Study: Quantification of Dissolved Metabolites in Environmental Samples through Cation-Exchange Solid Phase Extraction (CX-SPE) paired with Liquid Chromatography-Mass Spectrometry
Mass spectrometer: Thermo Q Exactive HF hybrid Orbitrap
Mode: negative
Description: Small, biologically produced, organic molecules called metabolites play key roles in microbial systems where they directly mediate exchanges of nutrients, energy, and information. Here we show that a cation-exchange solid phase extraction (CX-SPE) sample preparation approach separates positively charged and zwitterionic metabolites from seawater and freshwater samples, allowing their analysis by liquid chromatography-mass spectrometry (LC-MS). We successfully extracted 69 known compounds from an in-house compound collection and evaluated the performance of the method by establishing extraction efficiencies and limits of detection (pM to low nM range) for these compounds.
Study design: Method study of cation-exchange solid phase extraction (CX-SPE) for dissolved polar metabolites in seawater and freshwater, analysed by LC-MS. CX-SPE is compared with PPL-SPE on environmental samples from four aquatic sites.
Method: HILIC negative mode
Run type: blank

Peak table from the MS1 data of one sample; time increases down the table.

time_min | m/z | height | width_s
6.27 | 172.991 | 2.3e5 | 12
6.28 | 224.093 | 7.1e4 | 60
6.28 | 200.057 | 5.1e4 | 5
6.28 | 230.105 | 4.8e4 | 5
6.30 | 150.067 | 2.2e5 | 6
6.30 | 122.035 | 2.1e5 | 6
6.30 | 90.009 | 1.8e5 | 6
6.30 | 172.062 | 1.6e5 | 5
6.30 | 198.078 | 1.4e5 | 7
6.30 | 123.067 | 1.2e5 | 5
6.30 | 116.024 | 1.2e5 | 6
6.30 | 183.067 | 9.7e4 | 6
6.30 | 119.060 | 9.7e4 | 5
6.30 | 225.089 | 9.5e4 | 7
6.30 | 129.091 | 8.8e4 | 79
6.30 | 254.013 | 8.6e4 | 15
6.30 | 119.024 | 8.4e4 | 9
6.30 | 201.089 | 6.6e4 | 14
6.30 | 179.057 | 6.3e4 | 31
6.30 | 188.057 | 5.4e4 | 12
6.30 | 197.083 | 5.0e4 | 11
6.30 | 237.090 | 4.8e4 | 7
6.30 | 95.060 | 4.5e4 | 59
6.30 | 149.083 | 4.3e4 | 21
6.30 | 87.019 | 3.8e4 | 39
6.30 | 205.050 | 3.6e4 | 8
6.30 | 218.105 | 3.4e4 | 12
6.31 | 66.009 | 1.9e5 | 6
6.31 | 239.140 | 1.3e5 | 124
6.31 | 203.093 | 6.0e4 | 64
6.31 | 178.061 | 4.8e4 | 4
6.31 | 101.035 | 4.5e4 | 22
6.31 | 136.942 | 3.8e4 | 14
6.31 | 146.054 | 3.4e4 | 10
6.33 | 61.027 | 7.7e4 | 9
6.33 | 178.054 | 5.9e4 | 109
6.33 | 111.008 | 3.6e4 | 36
6.33 | 180.102 | 3.4e4 | 6
6.33 | 228.205 | 3.3e4 | 23
6.35 | 223.018 | 6.1e4 | 20
6.38 | 61.115 | 2.2e5 | 9
6.38 | 61.998 | 6.9e4 | 8
6.39 | 226.010 | 5.3e4 | 95
6.39 | 84.044 | 4.8e4 | 20
6.39 | 254.104 | 4.1e4 | 15
6.41 | 61.017 | 9.9e4 | 28
6.41 | 143.034 | 9.8e4 | 99
6.41 | 170.082 | 5.0e4 | 32
6.41 | 103.039 | 4.4e4 | 13
6.41 | 285.271 | 3.4e4 | 13
6.42 | 69.008 | 1.1e5 | 26
6.42 | 162.030 | 3.7e4 | 12
6.44 | 122.035 | 1.9e5 | 8
6.44 | 117.045 | 6.1e4 | 11
6.44 | 227.057 | 4.0e4 | 18
6.45 | 140.985 | 1.1e5 | 30
6.45 | 101.035 | 4.1e4 | 40
6.45 | 136.862 | 4.1e4 | 27
6.45 | 124.001 | 3.5e4 | 31
6.45 | 74.961 | 3.4e4 | 8
6.47 | 122.967 | 1.5e5 | 50
6.47 | 183.983 | 4.6e4 | 26
6.47 | 240.089 | 4.2e4 | 9
6.47 | 269.249 | 3.8e4 | 15
6.47 | 153.981 | 3.7e4 | 10
6.47 | 109.941 | 3.6e4 | 125
6.49 | 117.055 | 8.0e4 | 47
6.49 | 157.025 | 7.7e4 | 13
6.49 | 125.899 | 5.1e4 | 17
6.49 | 82.960 | 3.4e4 | 7
6.50 | 156.943 | 4.1e4 | 69
6.50 | 63.991 | 3.4e4 | 8
6.53 | 138.066 | 2.5e5 | 5
6.53 | 162.067 | 2.4e5 | 6
6.53 | 65.997 | 2.3e5 | 4
6.53 | 198.078 | 2.3e5 | 6
6.53 | 172.062 | 2.2e5 | 6
6.53 | 108.056 | 2.2e5 | 6
6.53 | 149.046 | 2.1e5 | 5
6.53 | 108.019 | 2.0e5 | 5
6.53 | 173.083 | 2.0e5 | 6
6.53 | 135.067 | 2.0e5 | 5
6.53 | 121.040 | 1.9e5 | 4
6.53 | 189.078 | 1.8e5 | 13
6.53 | 134.071 | 1.8e5 | 6
6.53 | 202.073 | 1.7e5 | 5
6.53 | 89.013 | 1.7e5 | 5
6.53 | 116.024 | 1.7e5 | 6
6.53 | 161.082 | 1.6e5 | 5
6.53 | 190.073 | 1.5e5 | 7
6.53 | 146.035 | 1.4e5 | 4
6.53 | 162.078 | 1.4e5 | 6
6.53 | 160.051 | 1.4e5 | 4
6.53 | 174.078 | 1.3e5 | 13
6.53 | 135.055 | 1.2e5 | 7
6.53 | 133.040 | 1.2e5 | 10
6.53 | 160.062 | 1.1e5 | 6
6.53 | 200.094 | 1.1e5 | 13
6.53 | 117.019 | 1.1e5 | 4
6.53 | 98.035 | 1.1e5 | 6
6.53 | 104.024 | 1.0e5 | 6
6.53 | 152.046 | 9.7e4 | 6
6.53 | 137.046 | 9.7e4 | 7
6.53 | 84.019 | 9.5e4 | 8
6.53 | 135.030 | 8.1e4 | 14
6.53 | 139.050 | 7.6e4 | 9
6.53 | 188.057 | 7.5e4 | 13
6.53 | 164.046 | 7.4e4 | 23
6.53 | 158.072 | 7.4e4 | 11
6.53 | 94.040 | 7.1e4 | 10
6.53 | 138.030 | 6.9e4 | 16
6.53 | 211.073 | 6.9e4 | 8
6.53 | 150.030 | 6.9e4 | 21
6.53 | 84.027 | 6.8e4 | 18
6.53 | 193.073 | 6.8e4 | 8
6.53 | 140.046 | 6.7e4 | 10
6.53 | 115.029 | 6.6e4 | 11
6.53 | 142.040 | 6.6e4 | 10
6.53 | 178.062 | 6.5e4 | 7
6.53 | 243.100 | 6.4e4 | 17
6.53 | 199.073 | 6.4e4 | 10
6.53 | 176.082 | 6.3e4 | 54
6.53 | 229.084 | 5.9e4 | 7
6.53 | 176.057 | 5.9e4 | 11
6.53 | 241.085 | 5.8e4 | 10
6.53 | 200.057 | 5.6e4 | 28
6.53 | 230.105 | 5.3e4 | 9
6.53 | 187.073 | 5.3e4 | 11
6.53 | 237.090 | 5.3e4 | 10
6.53 | 94.962 | 5.2e4 | 56
6.53 | 269.103 | 4.8e4 | 24
6.53 | 172.070 | 4.3e4 | 15
6.53 | 93.045 | 3.8e4 | 23
6.53 | 182.046 | 3.6e4 | 19
6.53 | 153.030 | 3.6e4 | 9
6.55 | 208.042 | 3.5e4 | 18
6.60 | 61.017 | 7.3e4 | 23
6.61 | 188.993 | 2.1e5 | 22
6.61 | 228.070 | 5.7e4 | 21
6.63 | 156.066 | 7.6e4 | 119
6.63 | 61.027 | 6.7e4 | 19
6.64 | 139.998 | 1.1e5 | 10
6.64 | 152.071 | 5.5e4 | 75
6.66 | 119.034 | 9.5e4 | 27
6.66 | 185.045 | 7.1e4 | 83
6.67 | 90.009 | 1.9e5 | 9
6.67 | 156.996 | 8.5e4 | 23
6.67 | 61.005 | 5.8e4 | 34
6.67 | 237.089 | 3.8e4 | 5
6.67 | 142.040 | 3.8e4 | 8
6.67 | 139.975 | 3.6e4 | 39
6.67 | 94.963 | 3.6e4 | 8
6.69 | 122.035 | 1.9e5 | 15
6.69 | 100.039 | 1.1e5 | 110
6.69 | 125.899 | 5.1e4 | 6
6.69 | 100.003 | 3.3e4 | 18
6.71 | 227.175 | 5.7e4 | 32
6.71 | 171.831 | 4.6e4 | 19
6.71 | 108.995 | 4.2e4 | 109
6.72 | 109.051 | 7.4e4 | 11
6.72 | 230.105 | 3.5e4 | 7
6.74 | 201.001 | 1.2e5 | 14
6.74 | 61.008 | 3.5e4 | 9
6.75 | 304.203 | 4.7e4 | 12
6.75 | 622.179 | 4.6e4 | 7
6.75 | 283.985 | 4.4e4 | 7
6.75 | 126.904 | 4.4e4 | 58
6.75 | 198.954 | 4.4e4 | 32
6.75 | 304.194 | 3.9e4 | 9
6.77 | 66.009 | 2.4e5 | 8
6.77 | 167.053 | 1.4e5 | 55
6.77 | 389.047 | 8.7e4 | 11
6.77 | 136.039 | 6.8e4 | 10
6.77 | 61.027 | 6.7e4 | 14
6.77 | 188.057 | 5.4e4 | 20
6.77 | 147.019 | 5.3e4 | 30
6.77 | 193.073 | 4.3e4 | 9
6.77 | 257.961 | 4.2e4 | 8
6.78 | 79.956 | 2.4e5 | 39
6.78 | 373.968 | 1.5e5 | 8
6.78 | 167.836 | 6.5e4 | 15
6.78 | 379.138 | 5.1e4 | 33
6.78 | 422.994 | 4.9e4 | 8
6.78 | 118.029 | 4.3e4 | 16
6.78 | 95.984 | 4.3e4 | 14
6.78 | 213.186 | 3.4e4 | 7
6.78 | 157.011 | 3.4e4 | 11
6.80 | 261.977 | 9.4e4 | 15
6.80 | 136.990 | 8.3e4 | 59
6.80 | 169.833 | 8.2e4 | 15
6.80 | 451.946 | 7.0e4 | 8
6.80 | 61.036 | 6.6e4 | 43
6.80 | 281.249 | 6.3e4 | 92
6.80 | 284.980 | 6.0e4 | 17
6.80 | 228.070 | 4.5e4 | 36
6.80 | 88.987 | 4.1e4 | 25
6.81 | 82.960 | 4.4e4 | 4
6.81 | 136.942 | 3.7e4 | 14
6.81 | 209.934 | 3.7e4 | 63
6.83 | 166.014 | 4.9e4 | 96
6.83 | 258.921 | 3.8e4 | 15
6.85 | 326.188 | 3.5e4 | 35
6.86 | 191.009 | 8.2e4 | 17
6.86 | 310.130 | 5.0e4 | 145
6.86 | 78.973 | 4.7e4 | 89
6.89 | 182.993 | 2.2e5 | 16
6.89 | 188.004 | 9.7e4 | 18
6.89 | 170.101 | 4.9e4 | 76
6.89 | 258.044 | 4.8e4 | 8
6.89 | 219.175 | 4.6e4 | 64
6.89 | 99.044 | 3.8e4 | 55
6.91 | 93.008 | 1.4e5 | 9
6.91 | 108.019 | 1.2e5 | 8
6.91 | 123.067 | 1.1e5 | 6
6.91 | 76.987 | 9.7e4 | 7
6.91 | 174.078 | 7.0e4 | 23
6.91 | 148.062 | 6.2e4 | 7
6.91 | 203.093 | 5.5e4 | 46
6.91 | 199.062 | 4.5e4 | 8
6.91 | 140.046 | 4.4e4 | 23
6.91 | 94.040 | 4.4e4 | 7
6.91 | 131.009 | 4.0e4 | 8
6.91 | 120.019 | 3.6e4 | 7
6.91 | 229.084 | 3.3e4 | 11
6.92 | 94.996 | 4.4e4 | 50
6.92 | 189.981 | 4.0e4 | 12
6.92 | 122.024 | 4.0e4 | 15
6.92 | 115.029 | 4.0e4 | 8
6.92 | 95.060 | 3.7e4 | 8
6.94 | 82.960 | 4.0e4 | 7
6.94 | 94.963 | 3.6e4 | 8
6.96 | 285.271 | 3.4e4 | 28
6.97 | 107.060 | 6.9e4 | 10
6.97 | 61.027 | 6.0e4 | 8
6.97 | 237.089 | 4.8e4 | 15
6.97 | 227.172 | 4.2e4 | 26
6.99 | 161.045 | 2.1e5 | 15
6.99 | 92.032 | 4.4e4 | 19
7.00 | 174.067 | 4.5e4 | 21
7.00 | 139.965 | 3.9e4 | 33
7.03 | 197.999 | 1.5e5 | 10
7.03 | 151.039 | 3.7e4 | 12
7.05 | 109.051 | 4.5e4 | 13
7.07 | 215.129 | 7.7e4 | 16
7.07 | 84.044 | 4.0e4 | 16
7.07 | 273.077 | 3.8e4 | 13
7.08 | 143.107 | 1.5e5 | 64
7.10 | 61.027 | 6.7e4 | 15
7.10 | 193.050 | 3.7e4 | 8
7.10 | 379.138 | 3.7e4 | 33
7.11 | 90.009 | 1.8e5 | 8
7.11 | 162.078 | 1.2e5 | 7
7.11 | 204.089 | 6.9e4 | 14
7.11 | 120.019 | 6.9e4 | 16
7.11 | 104.024 | 6.5e4 | 14
7.11 | 156.056 | 6.5e4 | 4
7.11 | 151.062 | 6.2e4 | 8
7.11 | 200.057 | 4.4e4 | 22
7.11 | 199.073 | 3.7e4 | 10
7.11 | 348.870 | 3.5e4 | 13
7.11 | 211.073 | 3.4e4 | 7
7.14 | 141.001 | 1.1e5 | 14
7.14 | 328.156 | 3.4e4 | 33
7.16 | 110.071 | 8.3e4 | 110
7.16 | 138.030 | 5.0e4 | 37
7.16 | 191.093 | 4.7e4 | 25
7.16 | 366.035 | 3.6e4 | 8
7.16 | 386.183 | 3.3e4 | 23
7.17 | 89.013 | 9.7e4 | 10
7.17 | 142.040 | 5.5e4 | 8
7.17 | 115.029 | 4.9e4 | 8
7.17 | 237.089 | 4.5e4 | 8
7.17 | 162.030 | 4.2e4 | 20
7.17 | 221.154 | 3.7e4 | 22
7.17 | 93.045 | 3.7e4 | 8
7.19 | 269.103 | 3.6e4 | 43
7.21 | 94.963 | 3.9e4 | 4
7.21 | 243.100 | 3.7e4 | 28
7.22 | 227.166 | 5.1e4 | 36
7.22 | 158.072 | 4.4e4 | 27
7.24 | 79.956 | 2.5e5 | 34
7.24 | 123.901 | 1.2e5 | 58
7.24 | 136.991 | 9.2e4 | 84
7.24 | 420.170 | 6.7e4 | 66
7.24 | 70.029 | 6.5e4 | 15
7.24 | 203.489 | 4.9e4 | 8
7.24 | 242.013 | 4.5e4 | 12
7.25 | 250.037 | 2.4e5 | 294
7.25 | 61.027 | 6.2e4 | 11
7.27 | 194.994 | 4.5e4 | 22
7.30 | 167.053 | 1.5e5 | 19
7.30 | 230.105 | 4.4e4 | 8
7.32 | 355.098 | 1.4e5 | 132
7.33 | 103.039 | 1.3e5 | 22
7.33 | 61.017 | 8.5e4 | 21
7.35 | 61.027 | 7.2e4 | 18
7.35 | 94.040 | 3.7e4 | 15
7.35 | 198.954 | 3.6e4 | 13
7.36 | 110.939 | 5.6e4 | 35
7.36 | 237.089 | 4.1e4 | 8
7.36 | 147.029 | 3.8e4 | 9
7.36 | 61.009 | 3.4e4 | 7
7.38 | 199.097 | 6.0e4 | 84
7.38 | 143.070 | 5.4e4 | 21
7.38 | 207.050 | 4.7e4 | 23
7.38 | 190.001 | 4.5e4 | 11
7.38 | 95.060 | 3.7e4 | 18
7.38 | 84.044 | 3.4e4 | 14
7.39 | 140.985 | 9.7e4 | 11
7.39 | 193.050 | 6.7e4 | 15
7.41 | 124.990 | 5.0e4 | 11
7.41 | 149.060 | 3.7e4 | 28
7.42 | 66.009 | 1.9e5 | 4
7.42 | 122.035 | 1.5e5 | 16
7.42 | 168.058 | 1.4e5 | 268
7.42 | 123.901 | 1.3e5 | 5
7.42 | 136.862 | 4.1e4 | 26
7.42 | 146.054 | 4.0e4 | 14
7.42 | 199.073 | 3.9e4 | 7
7.42 | 162.030 | 3.8e4 | 10
7.44 | 141.001 | 1.0e5 | 20
7.44 | 421.170 | 5.2e4 | 15
7.46 | 200.173 | 3.5e4 | 22
7.47 | 144.066 | 6.2e4 | 22
7.47 | 152.002 | 4.8e4 | 16
7.47 | 88.987 | 3.7e4 | 53
7.49 | 61.002 | 1.9e5 | 4
7.49 | 167.053 | 1.6e5 | 60
7.49 | 366.036 | 3.9e4 | 8
7.50 | 79.956 | 2.2e5 | 7
7.50 | 191.997 | 3.5e4 | 11
7.55 | 186.078 | 1.9e5 | 5
7.55 | 162.067 | 1.5e5 | 5
7.55 | 135.067 | 1.5e5 | 8
7.55 | 179.057 | 7.7e4 | 8
7.55 | 227.057 | 4.5e4 | 74
7.55 | 112.039 | 4.5e4 | 44
7.55 | 158.046 | 4.4e4 | 28
7.55 | 176.082 | 4.2e4 | 36
7.55 | 140.046 | 4.1e4 | 11
7.55 | 100.003 | 4.0e4 | 31
7.55 | 142.040 | 3.9e4 | 17
7.55 | 230.105 | 3.9e4 | 9
7.55 | 146.054 | 3.6e4 | 6
7.55 | 145.983 | 3.4e4 | 58
7.56 | 79.956 | 2.1e5 | 4
7.56 | 122.035 | 2.0e5 | 10
7.56 | 66.009 | 1.6e5 | 8
7.56 | 65.997 | 1.6e5 | 9
7.56 | 98.024 | 1.4e5 | 95
7.56 | 108.019 | 8.2e4 | 7
7.56 | 84.027 | 5.0e4 | 11
7.56 | 227.163 | 5.0e4 | 11
7.56 | 122.071 | 4.5e4 | 53
7.56 | 188.093 | 4.5e4 | 19
7.56 | 130.050 | 4.4e4 | 24
7.56 | 95.060 | 4.2e4 | 28
7.56 | 170.027 | 3.6e4 | 8
7.56 | 93.045 | 3.4e4 | 6
7.58 | 152.985 | 2.4e5 | 10
7.58 | 123.970 | 1.6e5 | 15
7.58 | 125.035 | 9.8e4 | 15
7.58 | 94.029 | 9.2e4 | 20
7.58 | 212.132 | 6.6e4 | 57
7.58 | 178.996 | 6.0e4 | 14
7.58 | 82.960 | 5.1e4 | 11
7.58 | 137.024 | 4.5e4 | 15
7.58 | 94.962 | 4.3e4 | 37
7.58 | 98.035 | 3.9e4 | 14
7.58 | 61.010 | 3.6e4 | 21
7.58 | 229.072 | 3.5e4 | 17
7.60 | 119.034 | 1.1e5 | 29
7.60 | 101.035 | 4.2e4 | 50
7.60 | 95.984 | 3.4e4 | 7
7.61 | 166.093 | 3.9e4 | 181
7.63 | 61.003 | 6.6e4 | 6
7.63 | 93.972 | 5.5e4 | 15
7.63 | 84.044 | 4.3e4 | 8
7.63 | 134.046 | 3.5e4 | 75
7.64 | 140.985 | 1.1e5 | 54
7.64 | 184.001 | 4.7e4 | 16
7.64 | 208.042 | 4.6e4 | 22
7.64 | 167.836 | 4.2e4 | 15
7.66 | 104.024 | 6.2e4 | 14
7.66 | 393.010 | 3.9e4 | 305
7.67 | 194.012 | 7.0e4 | 15
7.67 | 173.990 | 5.3e4 | 10
7.67 | 108.995 | 3.9e4 | 65
7.69 | 116.024 | 1.0e5 | 11
7.69 | 212.019 | 7.5e4 | 9
7.69 | 174.067 | 4.8e4 | 11
7.69 | 471.943 | 4.7e4 | 38
7.69 | 138.030 | 3.8e4 | 37
7.69 | 159.030 | 3.8e4 | 6
7.69 | 169.833 | 3.4e4 | 9
7.70 | 194.973 | 1.1e5 | 11
7.70 | 384.080 | 6.1e4 | 12
7.72 | 90.009 | 1.5e5 | 7
7.72 | 203.489 | 9.5e4 | 13
7.72 | 89.013 | 8.5e4 | 6
